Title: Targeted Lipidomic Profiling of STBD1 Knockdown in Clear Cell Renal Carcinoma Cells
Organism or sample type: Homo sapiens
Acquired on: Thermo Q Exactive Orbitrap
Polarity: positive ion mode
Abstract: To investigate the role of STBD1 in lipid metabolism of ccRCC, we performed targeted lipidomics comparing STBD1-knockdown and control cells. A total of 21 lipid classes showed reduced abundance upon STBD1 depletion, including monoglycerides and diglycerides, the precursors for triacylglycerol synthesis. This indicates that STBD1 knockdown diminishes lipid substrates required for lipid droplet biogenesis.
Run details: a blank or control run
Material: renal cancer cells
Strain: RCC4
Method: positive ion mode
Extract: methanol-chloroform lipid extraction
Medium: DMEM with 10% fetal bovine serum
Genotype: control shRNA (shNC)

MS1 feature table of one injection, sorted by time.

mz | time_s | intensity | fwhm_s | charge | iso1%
408.368 | 1009 | 5.2e4 | 29 | - | -
265.003 | 1009 | 4.9e4 | 35 | - | -
285.206 | 1009 | 4.7e4 | 55 | - | -
753.613 | 1009 | 4.5e4 | 10 | - | -
557.576 | 1009 | 3.9e4 | 10 | - | -
502.316 | 1010 | 1.6e5 | 22 | 1 | 30
480.308 | 1010 | 1.3e5 | 6 | - | -
502.294 | 1010 | 1.2e5 | 6 | - | -
311.221 | 1010 | 8.1e4 | 53 | - | -
523.601 | 1010 | 8.1e4 | 107 | - | -
516.333 | 1010 | 7.5e4 | 238 | - | -
685.551 | 1010 | 6.5e4 | 15 | - | -
680.481 | 1010 | 6.2e4 | 92 | - | -
541.451 | 1010 | 5.7e4 | 21 | - | -
265.252 | 1010 | 5.0e4 | 31 | - | -
227.200 | 1010 | 4.5e4 | 218 | - | -
760.585 | 1010 | 3.8e4 | 89 | - | -
312.253 | 1010 | 2.7e4 | 53 | - | -
925.762 | 1012 | 3.5e5 | 5 | 1 | 45
765.578 | 1012 | 2.5e5 | 331 | 1 | 26
631.566 | 1012 | 2.1e5 | 6 | - | -
822.791 | 1012 | 1.8e5 | 6 | - | -
341.305 | 1012 | 1.7e5 | 238 | - | -
384.347 | 1012 | 1.7e5 | 18 | - | -
702.541 | 1012 | 1.5e5 | 8 | - | -
452.395 | 1012 | 1.4e5 | 71 | 1 | 35
1015.945 | 1012 | 1.3e5 | 6 | - | -
848.807 | 1012 | 1.3e5 | 8 | - | -
270.214 | 1012 | 1.2e5 | 13 | - | -
223.169 | 1012 | 1.0e5 | 27 | - | -
355.284 | 1012 | 9.4e4 | 69 | - | -
283.263 | 1012 | 8.6e4 | 53 | - | -
488.301 | 1012 | 8.4e4 | 53 | - | -
339.289 | 1012 | 8.4e4 | 29 | - | -
965.871 | 1012 | 8.3e4 | 6 | - | -
344.228 | 1012 | 8.1e4 | 8 | - | -
549.525 | 1012 | 8.0e4 | 5 | - | -
471.452 | 1012 | 7.8e4 | 18 | - | -
269.247 | 1012 | 7.3e4 | 52 | - | -
237.185 | 1012 | 7.3e4 | 87 | - | -
